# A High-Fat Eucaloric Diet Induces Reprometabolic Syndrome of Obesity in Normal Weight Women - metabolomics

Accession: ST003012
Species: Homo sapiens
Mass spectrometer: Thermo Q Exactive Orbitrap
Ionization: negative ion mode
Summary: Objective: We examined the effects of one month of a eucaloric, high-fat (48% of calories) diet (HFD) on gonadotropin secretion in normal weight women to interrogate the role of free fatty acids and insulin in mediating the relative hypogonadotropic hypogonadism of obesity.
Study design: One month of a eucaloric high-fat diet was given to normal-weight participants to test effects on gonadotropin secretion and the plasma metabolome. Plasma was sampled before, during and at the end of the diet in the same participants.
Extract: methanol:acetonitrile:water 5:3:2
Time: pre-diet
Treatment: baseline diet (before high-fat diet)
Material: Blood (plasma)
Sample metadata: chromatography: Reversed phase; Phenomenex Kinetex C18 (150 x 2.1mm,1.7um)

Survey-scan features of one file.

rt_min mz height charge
0.60 115.039 4.3e6 1
0.60 83.024 3.2e6 1
0.60 136.890 1.9e6 -
0.60 175.072 1.6e6 1
0.60 115.050 5.8e5 -
0.60 157.061 5.4e5 -
0.61 134.894 3.7e6 -
0.61 321.966 5.6e5 1
0.61 94.979 2.0e6 -
0.61 239.017 1.4e6 1
0.62 295.028 1.0e6 1
0.63 131.045 2.1e6 1
0.63 88.039 9.8e5 1
0.63 145.061 3.0e7 1
0.63 104.034 2.7e6 1
0.64 124.006 5.7e6 1
0.64 88.039 4.3e6 1
0.64 71.012 2.5e6 1
0.64 74.023 2.5e6 1
0.64 304.071 4.5e5 -
0.64 179.055 4.6e7 1
0.64 129.054 2.0e7 1
0.64 215.032 1.6e7 1
0.64 325.126 1.0e7 1
0.64 225.061 8.9e6 1
0.64 119.034 6.9e6 1
0.64 161.045 6.4e6 1
0.64 113.023 6.1e6 1
0.64 239.077 5.5e6 1
0.64 359.120 5.1e6 1
0.64 101.023 5.1e6 1
0.64 118.050 5.0e6 1
0.64 143.034 4.0e6 1
0.64 174.088 2.4e6 1
0.64 298.114 2.3e6 1
0.64 268.104 2.1e6 1
0.64 87.007 1.7e6 -
0.64 131.034 1.7e6 1
0.64 177.040 1.5e6 1
0.64 284.099 1.5e6 1
0.64 127.050 1.5e6 1
0.64 277.033 1.3e6 1
0.64 149.044 1.2e6 1
0.64 254.088 1.1e6 1
0.64 309.119 9.1e5 -
0.64 131.081 8.1e5 1
0.64 432.059 7.9e5 1
0.64 354.152 7.1e5 1
0.64 85.028 6.1e5 -
0.64 130.050 6.1e5 -
0.64 311.110 6.1e5 1
0.64 269.088 5.2e5 -
0.64 278.982 4.9e5 1
0.64 159.029 4.6e5 -
0.65 466.053 8.5e5 1
0.65 178.050 5.0e5 -
0.65 102.055 5.0e5 -
0.66 310.126 2.4e6 1
0.66 130.061 2.2e6 1
0.66 367.105 4.7e5 1
0.66 188.986 4.6e5 -
0.67 114.055 6.7e6 1
0.67 223.082 1.9e6 1
0.67 294.120 6.9e5 -
0.67 220.119 4.9e5 1
0.67 163.060 2.0e6 1
0.67 209.066 9.4e5 1
0.68 116.070 2.6e7 1
0.68 180.066 6.7e6 1
0.68 112.050 5.6e6 1
0.68 212.002 4.1e6 -
0.68 172.991 2.2e6 1
0.68 243.062 2.1e6 1
0.68 187.006 2.1e6 -
0.68 263.104 1.9e6 -
0.68 148.043 1.5e6 -
0.68 296.135 1.0e6 -
0.68 360.131 7.1e5 -
0.68 128.070 6.6e5 -
0.68 135.030 5.9e5 -
0.68 146.081 5.4e5 -
0.68 197.067 5.0e5 -
0.68 130.086 7.0e6 1
0.68 285.990 4.6e6 -
0.68 286.998 2.3e6 1
0.68 154.061 2.0e6 1
0.68 115.075 4.7e5 1
0.69 94.979 2.5e6 -
0.70 89.023 3.8e6 -
0.73 94.979 3.1e6 -
0.74 94.979 3.8e6 -
0.77 83.024 1.6e6 -
0.77 194.905 1.3e6 -
0.81 172.957 1.4e6 -
0.82 94.979 4.0e6 -
0.82 83.024 1.9e6 -
0.82 155.001 1.3e6 -
0.82 140.985 5.8e5 -
0.92 116.927 6.3e6 -
0.92 83.024 2.0e6 -
0.92 172.957 1.6e6 -
0.92 155.001 1.1e6 -
0.97 94.979 3.9e6 -
0.99 83.024 2.5e6 -
1.01 116.927 6.9e6 -
1.01 117.927 8.2e5 -
1.02 94.979 4.0e6 -
1.02 83.024 2.7e6 -
1.02 140.985 7.6e5 -
1.08 172.957 1.9e6 -
1.16 116.927 6.8e6 -
1.16 172.957 2.0e6 -
1.16 164.071 1.3e6 1
1.16 117.927 8.0e5 -
1.17 94.979 3.6e6 -
1.23 187.006 2.3e6 1
1.24 94.979 4.1e6 -
1.24 83.024 2.6e6 -
1.27 94.979 4.1e6 -
1.30 83.024 1.8e6 -
1.36 83.024 2.3e6 -
1.40 134.972 5.7e5 -
1.41 112.984 2.4e6 -
1.42 162.967 1.1e6 1
1.43 84.989 7.1e5 -
1.43 218.950 6.9e5 1
1.43 152.977 4.9e5 -
1.46 112.984 5.0e6 -
1.48 112.984 6.4e6 1
1.48 194.988 9.9e5 -
1.48 262.976 9.9e5 1
1.48 344.980 7.9e5 -
1.48 248.961 4.8e5 1
1.49 99.005 6.7e5 -
1.49 128.003 5.4e5 -
1.51 99.005 8.2e5 -
1.52 426.983 5.0e5 1
1.53 440.998 9.2e5 1
1.53 523.001 6.4e5 1
1.55 537.017 7.8e5 1
1.55 99.005 7.0e5 -
1.56 142.019 1.9e6 -
1.56 358.995 1.7e6 -
1.56 181.009 5.7e5 -
1.56 305.023 4.8e6 1
1.56 291.008 4.2e6 1
1.56 373.011 2.8e6 1
1.56 209.004 2.8e6 -
1.56 387.027 2.6e6 1
1.56 276.992 2.0e6 1
1.56 455.014 1.3e6 1
1.56 469.029 1.1e6 1
1.56 551.033 5.1e5 1
1.59 141.016 4.7e7 -
1.59 127.000 2.0e7 1
1.59 223.020 5.0e6 -
1.59 388.985 1.2e6 1
1.59 470.988 8.3e5 1
1.59 485.004 6.8e5 1
1.59 552.991 6.1e5 1
1.59 456.972 5.5e5 1
1.59 538.975 4.7e5 1
1.60 156.990 2.2e6 -
1.60 320.997 1.3e6 1
1.60 403.000 1.2e6 1
1.63 306.982 1.2e6 -
1.63 374.969 6.9e5 -
1.63 238.994 5.6e5 1
1.64 156.990 3.6e6 -
1.64 83.024 2.2e6 -
1.64 142.974 1.9e6 -
1.65 112.984 5.2e6 -
1.65 292.966 6.5e5 1
1.67 112.984 5.1e6 -
1.67 156.990 4.9e6 1
1.67 142.974 3.7e6 1
1.68 128.958 3.4e6 1
1.71 83.024 3.2e6 -
1.71 178.941 5.2e5 -
1.73 224.062 2.7e6 2
1.74 238.077 5.1e5 -
1.74 203.082 6.2e6 1
1.74 94.979 3.0e6 -
1.74 68.013 7.9e5 -
1.74 157.086 6.8e5 -
1.74 115.050 6.2e5 1
1.74 221.082 5.7e5 -
1.74 113.034 5.4e5 1
1.74 122.035 4.7e5 -
1.74 136.050 4.5e5 -
1.75 173.118 5.1e5 -
1.76 193.099 5.7e5 -
1.76 179.057 1.6e6 1
1.76 213.022 1.3e6 1
1.76 254.623 4.7e5 2
1.77 267.124 5.7e5 1
1.78 116.927 1.0e7 -
1.78 83.024 4.4e6 -
1.78 172.957 1.6e6 1
1.78 109.039 1.4e6 -
1.78 173.104 1.1e6 1
1.78 97.039 1.1e6 -
1.78 129.091 7.5e5 1
1.78 86.023 7.3e5 -
1.78 187.133 8.6e5 1
1.78 173.060 6.3e5 1
1.78 255.631 5.9e5 2
1.79 170.073 6.5e7 1
1.79 185.096 4.8e7 1
1.79 229.087 1.2e7 1
1.79 169.065 9.1e6 1
1.79 367.159 3.2e6 1
1.79 158.036 3.1e6 1
1.79 297.075 2.4e6 1
1.79 242.176 1.9e6 1
1.79 325.075 1.7e6 1
1.79 313.049 9.6e5 1
1.79 311.090 6.8e5 1
1.79 269.080 5.5e5 1
1.80 369.174 1.1e6 1
1.80 124.050 7.5e5 -
1.80 165.091 5.7e5 -
1.80 507.224 8.2e5 1
1.80 253.108 6.9e5 2
1.81 162.967 1.2e6 -
1.81 134.972 5.6e5 -
1.81 469.172 4.9e5 1
1.81 94.979 4.2e6 -
1.81 106.040 3.8e6 -
1.81 449.150 9.8e5 1
1.81 84.989 6.5e5 -
1.81 448.307 4.9e5 1
1.82 201.149 4.6e5 1
1.83 155.001 1.7e6 -
1.83 140.985 1.0e6 -
1.83 115.075 5.6e5 -
1.85 194.905 1.1e6 -
1.85 103.014 1.1e6 -
1.85 242.176 1.7e6 1
1.85 363.061 1.3e6 1
1.85 345.050 9.8e5 1
1.85 261.060 8.8e5 -
1.85 367.032 7.7e5 1
1.85 377.077 5.9e5 1
1.85 175.079 4.9e5 -
1.86 299.045 1.0e7 -
1.86 307.065 1.8e6 1
1.86 300.044 1.3e6 1
1.86 146.024 1.2e6 -
1.86 301.041 9.6e5 1
1.86 377.022 1.4e6 1
1.86 339.003 6.8e5 1
1.87 359.066 7.2e5 -
1.87 321.081 6.3e5 1
1.88 239.078 1.1e8 1
1.88 285.083 6.3e7 1
1.88 299.099 5.3e7 1
1.88 240.077 7.5e6 1
1.88 443.142 5.1e6 1
1.88 275.055 3.4e6 -
1.88 221.067 2.6e6 1
1.88 121.028 2.6e6 1
1.88 146.024 1.7e6 1
1.88 267.073 9.9e5 -
1.88 503.109 5.8e5 1
1.88 265.148 5.5e6 1
1.88 76.969 8.1e5 -
1.89 297.153 1.8e6 1
1.89 277.185 6.8e5 1
1.89 277.052 1.2e6 -
1.89 301.103 8.8e5 -
1.89 302.074 7.6e5 -
1.90 112.984 3.0e6 -
1.91 469.172 1.4e6 1
1.91 165.040 1.3e6 -
1.91 309.174 8.4e5 1
1.91 311.169 6.0e6 1
1.91 143.107 3.1e6 1
1.91 134.893 9.9e5 -
1.91 225.062 5.1e5 -
1.92 94.979 2.1e6 -
1.92 239.068 1.0e6 -
1.92 267.124 7.4e5 1
1.93 170.073 2.7e7 1
1.93 169.065 4.1e6 1
1.93 297.075 9.8e5 1
1.94 185.096 1.8e7 1
1.94 144.044 5.7e6 1
1.94 229.087 5.7e6 1
1.94 293.180 9.9e5 1
1.94 391.195 6.8e5 1
1.94 325.185 4.4e6 1
1.94 158.036 1.4e6 1
1.95 554.347 4.5e6 1
1.95 540.331 4.5e6 1
1.96 161.099 4.0e6 1
1.96 222.121 6.3e5 -
1.96 221.121 2.1e7 1
1.96 207.105 5.8e6 1
1.96 339.200 2.5e6 1
1.96 834.530 2.3e6 1
1.96 283.104 8.4e5 1
1.97 237.098 7.2e5 -
1.97 158.060 2.3e6 1
2.01 578.347 4.1e6 1
2.01 564.331 4.0e6 1
2.04 443.142 1.4e6 1
2.04 582.378 4.6e5 1
2.07 106.040 4.6e6 -
2.07 143.107 2.8e6 1
2.07 357.123 6.0e5 -
2.08 239.060 8.1e6 1
2.08 223.028 1.5e6 -
2.08 240.058 1.1e6 1
2.10 160.956 6.4e5 -
2.12 222.077 6.1e5 1
2.13 193.123 5.9e5 1
2.13 431.185 2.4e6 1
2.14 445.200 1.9e6 1
2.14 227.165 1.0e6 1
2.14 419.284 5.2e5 1
2.15 365.164 6.6e6 1
2.15 429.180 2.7e6 1
2.15 411.170 2.0e6 -
2.15 383.175 1.6e6 1
2.15 864.577 1.6e6 -
2.15 850.561 1.2e6 1
2.15 443.196 1.2e6 1
2.15 489.147 7.2e5 1
2.15 473.219 7.0e5 1
2.15 405.268 6.9e5 1
2.15 446.171 5.3e5 1
2.15 459.203 4.6e5 1
2.16 169.123 2.4e6 1
2.16 194.082 7.6e5 -
2.17 157.122 1.2e7 1
2.17 865.580 8.7e5 -
2.17 503.163 6.1e5 1
2.17 412.172 4.9e5 -
2.20 106.040 1.6e7 -
2.20 313.079 3.4e6 -
2.20 314.078 6.5e5 -
2.20 315.075 4.7e5 -
2.21 195.138 8.9e5 1
2.22 311.223 4.6e5 1
2.22 183.138 1.2e6 1
2.24 391.289 4.9e5 1
2.25 171.138 1.1e7 1
2.25 351.203 8.9e6 1
2.25 365.219 6.4e6 1
2.25 305.198 3.4e6 1
2.25 106.040 1.7e7 -
2.28 269.213 5.6e5 1
2.31 425.186 1.4e6 1
2.31 197.154 1.3e6 1
2.31 233.155 5.7e5 -
2.31 403.289 5.5e5 1
2.31 165.040 3.3e6 1
2.32 185.154 9.4e5 1
2.33 122.035 1.0e6 -
2.34 106.040 3.2e7 -
2.34 83.024 7.0e6 -
2.34 297.244 5.0e5 1
2.34 223.170 9.4e5 1
2.36 205.159 1.7e6 1
2.37 250.145 6.3e5 1
2.39 211.170 4.8e5 -
2.42 199.170 6.1e6 1
2.43 407.266 1.7e6 -
2.43 297.244 5.2e5 1
2.43 96.055 4.9e5 -
2.45 225.186 2.2e6 1
2.45 467.287 1.0e7 1
2.45 453.271 6.7e6 1
2.45 470.261 1.1e6 -
2.46 239.060 7.5e5 -
2.48 106.040 4.5e7 -
2.48 132.055 4.9e6 1
2.48 109.039 3.4e6 1
2.48 124.050 3.2e6 1
2.48 91.029 2.8e6 1
2.48 173.082 1.4e6 -
2.48 144.056 1.4e6 1
2.48 123.055 1.4e6 -
2.48 122.035 1.3e6 -
2.48 150.066 1.3e6 -
2.48 161.082 1.3e6 1
2.48 138.066 1.2e6 1
2.48 146.071 1.2e6 -
2.48 82.028 1.1e6 -
2.48 134.071 1.0e6 -
2.48 135.066 9.7e5 1
2.48 105.044 8.5e5 -
2.48 185.083 7.4e5 1
2.48 108.055 7.3e5 -
2.48 96.055 6.8e5 -
2.48 162.066 6.4e5 -
2.49 469.285 5.7e5 1
2.50 158.071 4.7e5 -
2.51 83.024 8.4e6 -
